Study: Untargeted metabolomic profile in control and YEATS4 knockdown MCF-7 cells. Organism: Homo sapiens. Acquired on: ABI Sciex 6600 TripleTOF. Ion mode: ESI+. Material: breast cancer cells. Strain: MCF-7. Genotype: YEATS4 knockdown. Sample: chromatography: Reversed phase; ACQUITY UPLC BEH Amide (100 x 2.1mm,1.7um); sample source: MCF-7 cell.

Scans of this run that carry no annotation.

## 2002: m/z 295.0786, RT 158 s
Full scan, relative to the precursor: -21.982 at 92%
159.0333 100

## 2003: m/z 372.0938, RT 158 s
57.0710 1
60.0813 10
71.0887 1
85.0311 100
97.1027 1
109.1044 1
136.0663 60
144.1062 4
159.0316 15
165.0097 1
177.0124 1
191.0260 3
211.2112 4
313.2490 9

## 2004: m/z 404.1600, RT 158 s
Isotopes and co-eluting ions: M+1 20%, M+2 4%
136.0663 100
268.1148 17

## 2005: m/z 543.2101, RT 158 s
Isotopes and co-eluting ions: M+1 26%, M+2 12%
136.0663 100
268.1148 30
390.1366 1
408.1555 5

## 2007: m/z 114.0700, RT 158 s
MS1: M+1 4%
42.0358 1
43.0311 12
44.0521 100
114.0715 2

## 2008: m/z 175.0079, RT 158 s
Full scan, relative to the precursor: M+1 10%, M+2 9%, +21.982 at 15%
42.0340 8
43.0302 8
44.0531 23
53.0239 8
53.9252 8
72.0458 15
77.0245 8
81.0296 8
86.0619 8
104.0544 15
114.0715 31
130.0684 58
132.0505 100
157.0810 15

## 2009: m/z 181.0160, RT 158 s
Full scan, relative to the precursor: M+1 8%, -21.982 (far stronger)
41.0404 6
45.0483 6
54.9892 13
56.9670 6
71.9540 25
73.9574 6
91.9964 6
98.9784 100
108.0486 6
114.9257 6
124.1086 6
125.1126 6
130.0588 6
148.0673 6

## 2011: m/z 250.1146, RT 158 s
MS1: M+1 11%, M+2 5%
44.0512 7
86.0736 5
114.0700 100

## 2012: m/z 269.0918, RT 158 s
57.0338 1
114.0685 4
136.0663 87
137.0682 100

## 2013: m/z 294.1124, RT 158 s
57.0359 3
113.0427 1
119.0402 1
120.0390 1
136.0663 100
137.0698 89
181.0194 1

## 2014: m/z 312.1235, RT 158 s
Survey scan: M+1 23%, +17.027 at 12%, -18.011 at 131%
43.0182 2
46.9902 2
61.0767 2
69.0337 2
97.0321 2
99.0274 4
113.0427 4
115.0191 2
119.0264 2
136.0630 100
137.0682 4
138.0670 2
141.0354 2
176.0117 4

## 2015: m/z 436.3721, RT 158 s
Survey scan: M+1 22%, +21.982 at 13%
60.0813 4
67.0802 1
71.0757 1
85.1050 1
86.0997 18
87.1002 1
98.9826 2
121.0821 1
125.0042 17
136.0614 2
166.0711 2
184.0764 15
185.0827 1
436.3722 100

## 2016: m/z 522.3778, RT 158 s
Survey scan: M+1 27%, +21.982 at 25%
86.0984 2
184.0802 100
436.3722 3
504.3643 1
522.3801 4

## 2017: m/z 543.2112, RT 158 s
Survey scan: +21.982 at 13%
86.1023 3
119.0433 2
125.0089 2
136.0647 70
184.0822 100
276.0986 4
294.1096 3
350.1406 3
360.1302 3
390.1394 9
408.1470 46
504.3643 6
522.3801 9
543.2050 3

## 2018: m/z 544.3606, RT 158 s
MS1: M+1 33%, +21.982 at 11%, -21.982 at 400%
71.0733 3
86.0984 13
104.1088 3
136.0663 18
137.0698 5
146.9885 37
184.0783 99
339.3070 16
361.2939 5
391.1477 3
408.1527 6
409.1527 15
485.2891 100
544.3685 77

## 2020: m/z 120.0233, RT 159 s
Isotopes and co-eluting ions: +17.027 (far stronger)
40.9981 43
43.0404 50
47.8982 43
48.9927 50
52.0217 50
53.0177 43
58.0669 50
65.0142 100
66.0163 100
78.0169 50
92.0261 50
93.0305 50
103.0319 50
104.9796 50

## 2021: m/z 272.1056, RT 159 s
119.0387 1
136.0663 100
159.0316 3

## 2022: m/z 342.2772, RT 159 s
60.0813 4
70.0004 4
81.0764 2
85.0298 47
97.0667 2
98.8680 2
110.9826 2
114.0625 2
119.0402 4
136.0680 100
142.1575 2
144.1012 2
159.0298 6
342.2776 6

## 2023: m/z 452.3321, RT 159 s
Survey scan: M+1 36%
60.0802 7
80.9473 4
85.0285 4
86.0997 11
104.1074 28
125.0042 11
136.0581 4
165.0368 4
181.0364 7
184.0860 7
240.1106 11
280.2827 7
298.3279 11
452.3304 100

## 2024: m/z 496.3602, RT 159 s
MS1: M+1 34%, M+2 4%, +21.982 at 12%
86.0971 3
104.1088 3
125.0042 2
166.0638 2
184.0783 100
240.1106 2
452.3274 3
478.3452 3
496.3669 5

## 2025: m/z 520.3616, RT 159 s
58.0722 1
86.1010 6
89.0574 1
96.9213 1
104.1189 1
136.0663 7
148.9476 1
153.0438 1
159.0280 4
166.0602 1
184.0802 100
461.2602 3
502.3275 3
520.3649 6

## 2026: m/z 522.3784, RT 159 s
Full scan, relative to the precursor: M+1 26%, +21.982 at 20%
86.0997 1
184.0802 100
522.3769 3

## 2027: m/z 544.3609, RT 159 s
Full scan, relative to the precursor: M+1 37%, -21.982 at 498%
86.0997 20
104.1131 3
136.0663 10
137.0682 3
146.9868 43
184.0802 100
339.3044 10
361.2913 3
408.1414 3
409.1556 10
485.2798 79
504.3580 2
522.3801 6
544.3586 70

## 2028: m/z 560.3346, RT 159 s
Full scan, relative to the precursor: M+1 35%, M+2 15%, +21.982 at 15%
86.1010 18
104.1117 12
136.0614 12
146.9868 12
162.9617 66
184.0802 18
339.2967 30
361.2832 12
409.1556 12
443.2689 12
485.2860 88
501.2634 100
544.3619 68
560.3277 83

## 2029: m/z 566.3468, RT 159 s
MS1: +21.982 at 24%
86.1036 20
104.1117 20
146.9851 20
184.0764 20
210.1240 20
237.0802 20
269.1997 20
298.8087 20
346.9187 20
372.0229 20
501.2477 60
507.2690 100
560.3410 100
566.3384 80

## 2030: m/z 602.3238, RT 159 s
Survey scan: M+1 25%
86.0971 3
104.1117 7
105.1064 3
129.0095 3
136.0499 3
139.9643 3
146.9919 7
184.0802 7
485.2922 13
542.3406 7
542.6614 7
543.3622 7
544.3619 100
584.4305 10

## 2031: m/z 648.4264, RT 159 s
50.0519 12
76.0937 12
91.9358 12
104.1088 71
133.0942 12
136.0417 12
142.8622 12
146.9902 12
184.0802 35
513.1353 24
544.3750 47
589.3604 97
602.4413 24
648.4261 100

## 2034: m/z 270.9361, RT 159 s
44.0494 2
59.0412 2
72.0446 2
86.0737 19
87.0307 2
114.0701 100
118.0503 3
120.0390 2
136.0664 57
137.0699 56
138.0688 8
139.0779 2

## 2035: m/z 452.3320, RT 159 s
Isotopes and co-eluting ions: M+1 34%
44.0494 1
53.9417 1
57.0360 3
80.9499 3
86.0971 10
104.1118 36
125.0090 4
136.0648 4
137.0715 4
166.0712 3
181.0289 10
184.0804 9
240.1042 11
452.3306 100

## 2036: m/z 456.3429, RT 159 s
42.9381 2
70.0675 2
70.9419 2
85.0234 2
86.1010 10
114.0671 2
136.0648 2
146.9886 4
203.2147 2
225.0477 2
240.1151 2
397.2642 100
452.3366 6
456.3447 20

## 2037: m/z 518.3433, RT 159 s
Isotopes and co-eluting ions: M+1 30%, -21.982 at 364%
86.0984 18
104.1075 11
114.0686 11
136.0648 32
146.9835 74
159.0742 7
184.0765 19
240.1086 7
268.1126 18
268.9348 7
313.2890 38
397.2614 14
459.2645 100
518.3442 70

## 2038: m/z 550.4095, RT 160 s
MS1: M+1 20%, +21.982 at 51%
86.0971 5
104.1075 49
136.0713 3
146.9818 3
159.0316 3
184.0765 78
221.0954 3
258.1192 3
356.8867 3
367.3295 3
369.1283 3
459.2765 5
532.3950 22
550.4056 100

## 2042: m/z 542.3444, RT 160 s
86.0984 9
136.0664 100
146.9852 19
159.0352 5
184.0804 61
275.1049 7
337.2859 8
349.1553 4
359.1310 6
359.2748 4
389.1410 12
407.1456 71
483.2698 48
542.3508 34

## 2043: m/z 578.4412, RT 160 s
104.1103 43
112.0022 2
136.0631 4
184.0765 56
394.3229 4
407.1513 4
415.3334 4
437.3212 4
442.1071 5
518.3474 7
519.3365 6
535.3141 5
560.4312 14
578.4429 100

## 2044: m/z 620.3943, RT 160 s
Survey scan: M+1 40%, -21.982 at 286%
60.0814 3
86.1010 3
104.1103 94
138.9868 3
146.9886 3
149.0661 3
184.0823 15
243.7328 3
314.1303 3
390.8950 3
485.2832 5
561.3165 89
578.4462 8
620.3862 100

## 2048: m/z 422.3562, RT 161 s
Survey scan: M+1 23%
57.0349 2
119.0388 2
136.0664 100

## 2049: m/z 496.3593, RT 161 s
86.0997 2
104.1118 1
125.0027 1
184.0804 100
478.3424 1
496.3610 3

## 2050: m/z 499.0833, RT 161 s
86.0958 2
98.0106 2
104.1103 2
111.8594 2
125.0058 4
131.9650 2
159.0494 2
176.8817 2
179.0471 2
184.0785 100
185.0770 2
218.1816 2
478.3547 4
496.3798 6

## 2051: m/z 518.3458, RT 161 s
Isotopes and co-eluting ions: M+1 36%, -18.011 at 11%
62.9281 2
71.0769 2
80.9487 2
83.0945 2
86.0971 16
104.1103 4
114.0701 4
136.0697 8
146.9835 36
184.0842 8
268.1196 6
313.2865 24
459.2645 100
518.3411 35

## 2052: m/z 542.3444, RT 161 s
86.1037 6
104.1060 6
136.0664 100
146.9886 15
184.0785 41
313.2890 9
337.2962 9
349.1422 9
389.1493 15
407.1513 61
459.2705 16
483.2606 32
518.3539 9
542.3443 34

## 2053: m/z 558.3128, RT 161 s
72.9517 25
80.9487 25
86.1010 25
104.1118 50
136.0664 50
162.9618 75
184.0842 75
290.9298 50
407.1570 50
421.9817 50
464.0778 50
499.2552 50
542.3475 75
558.3172 100

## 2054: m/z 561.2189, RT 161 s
86.0997 12
104.1089 18
129.9964 6
136.0648 55
162.9653 12
178.0837 18
268.1196 12
294.1122 100
374.1132 12
408.1530 12
426.1665 61
501.2700 12
502.2679 35
543.2217 12

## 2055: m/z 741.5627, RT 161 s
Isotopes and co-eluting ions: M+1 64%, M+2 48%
162.9636 4
186.0630 4
191.8058 4
192.1817 4
197.1542 4
200.8456 4
207.2473 4
212.0229 4
232.9503 4
239.7843 4
426.1607 8
558.4966 8
682.4803 75
741.5532 100

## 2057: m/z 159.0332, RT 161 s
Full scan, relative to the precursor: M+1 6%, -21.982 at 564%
41.0422 43
42.0631 43
45.0068 43
76.9333 100
94.0186 50
95.0256 50
98.9701 50
103.0576 50
111.0656 50
117.0599 50
123.1492 50
130.0733 100
132.0878 50
159.0370 50

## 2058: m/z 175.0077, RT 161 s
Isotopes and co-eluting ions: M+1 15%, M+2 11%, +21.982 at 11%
44.0410 12
55.9354 12
77.0418 12
80.9196 24
82.0295 12
91.0768 12
103.0548 24
104.0558 12
115.0508 12
118.0656 12
129.0703 12
130.0717 96
132.0506 100
157.0793 24

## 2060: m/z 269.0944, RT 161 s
57.0349 1
119.0388 1
136.0664 100
137.0682 100

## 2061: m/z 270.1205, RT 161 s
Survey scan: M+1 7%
57.0370 1
119.0372 1
136.0664 100
137.0682 45
138.0704 12

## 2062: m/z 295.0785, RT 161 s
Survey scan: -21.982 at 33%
136.0664 22
137.0715 8
138.0688 2
159.0334 100

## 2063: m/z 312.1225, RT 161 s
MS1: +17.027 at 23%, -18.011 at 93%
71.0141 2
99.0274 2
119.0418 2
136.0648 100
137.0682 3
141.0439 2
149.0266 2
159.0334 13
175.0008 2
180.0848 2

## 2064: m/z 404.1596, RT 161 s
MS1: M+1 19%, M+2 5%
136.0664 100
268.1173 17

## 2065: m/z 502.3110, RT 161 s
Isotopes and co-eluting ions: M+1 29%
136.0664 100
268.1173 19
361.2862 1

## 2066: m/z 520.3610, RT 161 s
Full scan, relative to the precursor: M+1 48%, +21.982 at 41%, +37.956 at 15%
86.0971 5
104.1089 1
125.0027 2
136.0648 2
184.0823 100
269.2414 1
337.2859 1
361.2862 2
460.2559 1
461.2665 2
502.3435 3
520.3620 6

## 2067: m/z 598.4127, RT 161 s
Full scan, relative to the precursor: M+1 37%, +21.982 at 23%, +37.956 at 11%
86.0997 3
104.1103 52
125.0074 1
131.1092 1
136.0566 1
154.8101 1
184.0785 100
258.1170 2
268.1150 2
427.4644 2
520.3492 3
580.3847 11
596.5953 2
598.4126 85

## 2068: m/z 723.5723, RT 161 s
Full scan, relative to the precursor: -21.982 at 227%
49.9864 5
86.0971 5
104.1103 18
146.9835 5
155.9769 5
156.1929 5
161.1762 5
184.0842 23
275.3311 9
540.5032 9
580.4050 14
598.4229 58
664.5037 18
723.5656 100

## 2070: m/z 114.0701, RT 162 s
42.0349 2
43.0320 12
44.0531 100
86.0775 1
114.0700 2

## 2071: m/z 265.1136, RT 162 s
73.0260 8
82.0320 26
112.0437 8
114.0670 8
122.0754 8
136.0647 100
148.0707 12
177.0760 8
178.0798 16
190.0793 8
192.1055 8
202.0762 8
223.9736 8
238.0050 8

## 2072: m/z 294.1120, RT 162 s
69.0349 3
71.0117 1
73.0309 3
84.0503 1
87.0267 2
99.0302 3
113.0456 9
115.0296 2
119.0448 3
134.0379 2
136.0647 100
137.0681 3
159.0563 2
181.0212 2

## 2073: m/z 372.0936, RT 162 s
85.0311 2
94.0417 1
112.0512 2
113.0561 1
122.9932 1
136.0663 100
137.0632 1
165.0078 1
177.0124 1
191.0182 4
193.0065 2
219.0187 1
372.0959 1

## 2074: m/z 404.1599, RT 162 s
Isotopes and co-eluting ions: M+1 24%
136.0663 100
268.1147 19

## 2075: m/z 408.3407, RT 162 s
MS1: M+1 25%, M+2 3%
60.0813 5
86.0984 12
125.0042 14
136.0663 100
184.0783 17
268.1147 23
408.3428 39

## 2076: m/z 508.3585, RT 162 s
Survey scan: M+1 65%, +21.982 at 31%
57.0699 3
60.0835 3
86.0984 8
104.1102 7
125.0042 18
136.0696 3
181.0307 4
184.0802 100
233.1153 3
240.1106 3
325.2893 3
367.3454 7
372.0932 7
408.3343 57

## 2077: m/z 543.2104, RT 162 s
69.0360 1
97.0279 1
136.0647 90
137.0714 1
184.0745 3
276.1009 6
350.1405 5
360.1248 2
390.1365 10
407.1566 1
408.1497 100
484.2679 1
508.3963 2
543.2081 4

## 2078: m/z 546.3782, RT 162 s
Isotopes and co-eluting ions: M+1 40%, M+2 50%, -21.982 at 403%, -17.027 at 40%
86.1023 5
87.1067 5
104.1088 73
136.0679 36
146.9868 5
184.0802 59
268.1147 13
276.1032 5
279.1121 5
341.3214 5
390.1310 9
408.1469 100
487.2972 52
546.3801 60

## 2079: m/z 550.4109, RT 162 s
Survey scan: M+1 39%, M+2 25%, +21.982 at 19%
60.0846 1
86.0957 5
104.1088 76
107.0154 1
125.0026 1
184.0802 82
258.1212 2
268.1147 1
367.3400 2
473.3205 1
487.3065 3
532.3945 15
546.3736 2
550.4117 100

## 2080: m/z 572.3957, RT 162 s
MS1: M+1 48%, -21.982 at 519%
86.0984 8
104.1088 99
105.0660 3
136.0663 5
159.0368 3
184.0783 59
262.0695 5
367.3373 5
399.4096 5
513.3230 52
532.3945 16
548.3069 5
550.4084 100
572.3911 71

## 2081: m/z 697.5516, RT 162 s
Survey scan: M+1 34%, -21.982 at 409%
86.0984 12
101.0373 6
102.8565 6
104.1088 6
131.1058 6
184.0840 6
186.8554 6
262.0558 6
272.9016 6
275.8791 6
513.3166 24
514.4827 18
572.3810 34
638.4692 100

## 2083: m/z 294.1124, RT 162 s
69.0349 3
73.0273 3
87.0280 2
99.0315 2
113.0456 5
115.0296 2
136.0663 100
137.0731 3
141.0404 2
159.0510 2
164.0848 2
178.0779 3
204.0809 2
224.1461 3

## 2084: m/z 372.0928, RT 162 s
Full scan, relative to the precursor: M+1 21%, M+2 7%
112.0541 1
119.0371 1
136.0647 100
147.0123 1
165.0096 1
191.0240 5
193.0045 2
219.0187 1
372.0932 2

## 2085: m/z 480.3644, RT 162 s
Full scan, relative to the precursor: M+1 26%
60.0824 2
69.0734 1
71.0745 1
81.0751 1
86.0971 8
104.1088 26
125.0057 3
136.0647 8
166.0583 1
181.0307 7
184.0821 14
240.1084 9
339.3018 24
480.3635 100

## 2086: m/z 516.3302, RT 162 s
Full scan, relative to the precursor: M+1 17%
55.0173 5
61.0262 3
67.0583 3
86.1023 14
104.1145 5
146.9868 67
240.1084 5
311.2697 22
333.2558 5
339.2992 20
457.2544 100
480.3635 66
492.9536 5
516.3300 40

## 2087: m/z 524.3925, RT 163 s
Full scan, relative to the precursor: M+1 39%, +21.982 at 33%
60.0813 3
86.0957 4
104.1088 86
105.1150 2
125.0042 2
146.9868 2
184.0802 100
185.0807 5
258.1190 3
341.3110 4
457.2454 4
481.2480 3
506.3672 11
524.3926 70

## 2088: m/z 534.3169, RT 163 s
86.0971 13
89.0654 3
102.9748 3
104.1102 16
121.8907 3
142.0352 7
142.9361 3
162.9670 16
177.1171 3
184.0783 50
299.1999 7
475.2395 17
506.3766 13
524.3894 100

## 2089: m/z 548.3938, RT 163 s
60.0802 8
86.0997 8
104.1088 43
164.0110 8
184.0821 59
185.0807 8
385.2856 8
407.2616 8
475.2487 11
489.3127 11
505.2609 15
530.3795 24
534.3322 8
548.3958 100

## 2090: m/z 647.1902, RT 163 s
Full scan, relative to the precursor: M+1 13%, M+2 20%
67.0883 2
104.1131 2
119.0387 2
124.9853 2
125.8825 2
136.0647 76
184.0802 15
392.0181 4
511.1251 6
512.1296 100
530.3795 4
548.3958 10
559.0143 4
647.1812 24

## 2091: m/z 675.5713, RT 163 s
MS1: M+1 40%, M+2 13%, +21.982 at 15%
86.0997 2
184.0802 100
657.5656 1
675.5692 11

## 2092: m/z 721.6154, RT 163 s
87.0844 5
166.9142 3
168.9905 3
172.1936 3
184.0783 100
185.0826 3
187.0802 3
268.1078 5
273.2082 5
345.0156 5
347.0050 5
657.5692 5
675.5692 24
679.6995 5

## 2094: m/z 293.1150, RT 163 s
57.0614 4
69.0384 4
73.0345 4
101.0642 4
112.0527 8
114.0280 4
115.1578 4
123.0853 4
131.0528 4
134.0884 4
136.0664 100
143.0807 4
160.1039 4
172.8009 4

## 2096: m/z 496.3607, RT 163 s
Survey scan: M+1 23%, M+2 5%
86.0984 2
125.0027 1
184.0803 100
185.0846 2
478.3546 1

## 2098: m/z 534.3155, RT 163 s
86.0997 25
104.1117 25
136.0697 13
162.9635 41
184.0784 56
203.1846 13
268.1172 13
269.2437 13
361.2887 51
420.9083 13
459.2493 13
474.3273 13
475.2490 100
516.3686 19

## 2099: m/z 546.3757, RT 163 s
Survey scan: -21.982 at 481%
60.0846 2
86.0971 5
104.1103 80
105.1136 4
136.0664 14
146.9868 4
184.0803 100
185.0789 7
186.0840 5
268.1195 11
279.1053 4
487.2944 42
528.3718 6
546.3805 67

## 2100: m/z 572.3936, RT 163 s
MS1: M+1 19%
86.0971 8
104.1117 65
136.0664 19
146.9851 6
184.0841 38
184.9795 6
185.0865 6
186.0859 6
202.9843 4
262.0628 49
268.1218 4
513.3105 64
546.3772 11
572.3915 100

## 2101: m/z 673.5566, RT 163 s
104.1103 6
107.9202 4
161.0923 2
165.0711 2
165.2120 2
171.0522 2
175.1012 2
177.0667 2
184.0765 100
313.2740 4
513.3170 6
572.3948 8
655.5242 4
673.5585 16

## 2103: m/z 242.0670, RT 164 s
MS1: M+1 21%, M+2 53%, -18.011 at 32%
43.0173 1
70.0334 1
82.0321 2
90.0509 1
91.0566 2
95.0886 2
110.0313 2
112.0423 1
113.0427 1
118.0701 13
119.0755 12
137.0155 1
154.0469 100
156.1577 1

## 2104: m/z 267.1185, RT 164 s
69.0373 2
71.0485 2
73.0297 5
99.0470 11
109.0399 2
117.0583 8
134.0396 8
136.0664 17
137.0731 3
151.0665 100
154.0434 6
177.0854 8
200.0755 2
249.2066 2

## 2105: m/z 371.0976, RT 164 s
57.0699 1
71.0129 1
94.0417 1
101.0586 1
111.0478 2
112.0557 9
119.0387 2
129.0607 3
136.0664 100
151.0648 2
164.0129 1
176.0099 2
190.0290 4
218.0217 1

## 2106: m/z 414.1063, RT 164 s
69.0349 4
103.1432 2
112.0527 4
119.0403 2
129.0638 2
136.0664 100
136.9021 2
137.0682 2
147.0022 2
165.0079 2
210.7907 2
219.0251 2
277.2254 2
354.0753 4

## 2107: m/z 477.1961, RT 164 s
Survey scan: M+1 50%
51.8981 11
111.9263 11
114.0745 11
136.0647 66
144.8969 11
149.0660 11
164.9447 11
210.0894 21
219.0251 21
251.9295 11
253.9993 11
268.1149 100
279.1029 11
282.0714 11

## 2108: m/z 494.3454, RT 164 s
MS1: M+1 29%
86.0997 2
104.1103 1
184.0803 100
494.3402 1

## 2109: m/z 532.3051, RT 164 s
86.0997 3
104.1089 2
125.0027 2
136.0713 1
143.0185 6
162.9671 1
184.0822 100
258.1282 1
311.2649 2
329.2301 1
473.2230 3
476.3250 2
494.3434 5
532.2975 2

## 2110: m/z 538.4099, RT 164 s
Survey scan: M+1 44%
86.1010 4
104.1103 62
105.1165 4
147.0686 4
184.0784 100
186.0859 4
281.0668 4
282.0573 4
283.0754 6
301.0675 4
417.0565 4
420.6834 4
520.4035 15
538.4075 69

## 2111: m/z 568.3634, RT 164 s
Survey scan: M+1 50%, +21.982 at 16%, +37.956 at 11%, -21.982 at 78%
46.9738 2
86.0984 5
104.1103 42
136.0697 2
146.9902 2
175.9558 2
184.0803 100
261.1604 3
355.3431 3
509.2811 3
520.3907 5
538.4042 9
550.3560 6
568.3672 62
